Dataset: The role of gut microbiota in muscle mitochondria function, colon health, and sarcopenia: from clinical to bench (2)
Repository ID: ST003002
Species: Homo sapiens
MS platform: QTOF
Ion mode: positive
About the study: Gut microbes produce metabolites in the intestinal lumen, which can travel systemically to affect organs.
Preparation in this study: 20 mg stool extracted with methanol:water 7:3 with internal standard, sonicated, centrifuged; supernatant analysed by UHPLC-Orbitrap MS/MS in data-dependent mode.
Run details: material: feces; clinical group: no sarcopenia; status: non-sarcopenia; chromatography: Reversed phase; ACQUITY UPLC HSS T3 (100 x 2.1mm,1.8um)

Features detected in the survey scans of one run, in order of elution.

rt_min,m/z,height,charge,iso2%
2.68,344.149,3.5e2,-,-
2.68,277.122,2.8e2,-,-
2.69,93.070,2.9e2,-,-
2.69,197.079,2.6e2,-,-
2.70,273.218,6.9e2,-,-
2.70,325.175,4.5e2,-,-
2.71,222.171,1.1e3,-,-
2.71,309.155,8.8e2,-,-
2.71,309.180,8.0e2,-,-
2.71,169.086,7.4e2,-,-
2.71,195.101,6.9e2,-,-
2.71,331.137,4.7e2,-,-
2.71,328.223,3.4e2,-,-
2.71,239.089,3.4e2,-,-
2.71,156.978,3.0e2,-,-
2.71,329.151,2.4e2,-,-
2.72,211.096,7.2e2,-,-
2.72,286.249,4.8e2,-,-
2.72,155.107,3.0e2,-,-
2.72,359.228,7.8e2,-,-
2.72,197.118,5.0e2,-,-
2.72,229.155,4.9e2,-,-
2.72,215.085,4.1e2,-,-
2.72,304.118,3.8e2,-,-
2.72,345.212,3.0e2,-,-
2.72,226.108,3.0e2,-,-
2.73,146.060,9.0e2,-,-
2.73,213.112,7.0e2,-,-
2.73,261.124,4.7e2,-,-
2.73,288.123,3.8e2,-,-
2.73,300.152,3.6e2,-,-
2.73,113.060,3.6e2,-,-
2.73,196.134,3.5e2,-,-
2.74,227.078,8.5e2,-,-
2.74,260.103,7.8e2,-,-
2.74,393.246,7.4e2,-,-
2.74,300.095,5.5e2,-,-
2.74,278.112,5.5e2,-,-
2.74,170.082,5.2e2,-,-
2.74,255.123,3.9e2,-,-
2.74,292.163,2.8e2,-,-
2.75,264.134,9.9e2,-,-
2.75,116.070,3.3e2,-,-
2.75,291.170,2.9e2,-,-
2.76,179.073,7.9e2,-,-
2.76,314.196,7.5e2,-,-
2.76,188.073,5.5e2,-,-
2.76,115.076,5.2e2,-,-
2.76,152.034,4.4e2,-,-
2.76,349.233,3.6e2,-,-
2.76,132.102,3.2e2,-,-
2.76,137.060,3.2e2,-,-
2.76,283.115,2.8e2,-,-
2.77,267.168,7.2e2,-,-
2.77,201.056,5.4e2,-,-
2.77,180.102,4.8e2,-,-
2.77,222.076,3.8e2,-,-
2.77,301.118,7.4e2,-,-
2.77,123.081,2.9e2,-,-
2.78,141.091,5.2e2,-,-
2.78,174.112,4.9e2,-,-
2.78,267.121,4.1e2,-,-
2.78,327.137,3.8e2,-,-
2.78,227.128,3.5e2,-,-
2.78,97.065,3.3e2,-,-
2.78,87.044,3.1e2,-,-
2.78,268.119,2.7e2,-,-
2.79,239.139,1.2e3,-,-
2.79,281.149,1.1e3,-,-
2.79,156.102,5.6e2,-,-
2.79,237.110,5.6e2,-,-
2.79,95.086,4.9e2,-,-
2.79,315.134,3.6e2,-,-
2.79,136.930,3.6e2,-,-
2.80,300.146,7.2e2,-,-
2.80,335.170,7.2e2,-,-
2.80,161.108,6.7e2,-,-
2.80,345.212,5.8e2,-,-
2.80,191.022,4.2e2,-,-
2.81,310.147,8.8e2,-,-
2.81,94.041,3.5e2,-,-
2.81,290.158,2.7e2,-,-
2.82,102.091,5.1e2,-,-
2.82,318.200,5.3e2,-,-
2.82,278.172,4.3e2,-,-
2.82,220.169,3.4e2,-,-
2.82,293.149,3.0e2,-,-
2.83,214.109,5.3e2,-,-
2.83,272.128,3.8e2,-,-
2.83,302.149,3.6e2,-,-
2.83,126.022,3.3e2,-,-
2.84,233.128,8.8e2,-,-
2.84,221.069,4.3e2,-,-
2.85,363.162,1.1e3,-,-
2.85,218.175,6.4e2,-,-
2.85,302.207,5.6e2,-,-
2.85,290.102,5.5e2,-,-
2.85,188.070,3.4e2,-,-
2.86,358.207,9.1e2,-,-
2.86,196.133,4.8e2,-,-
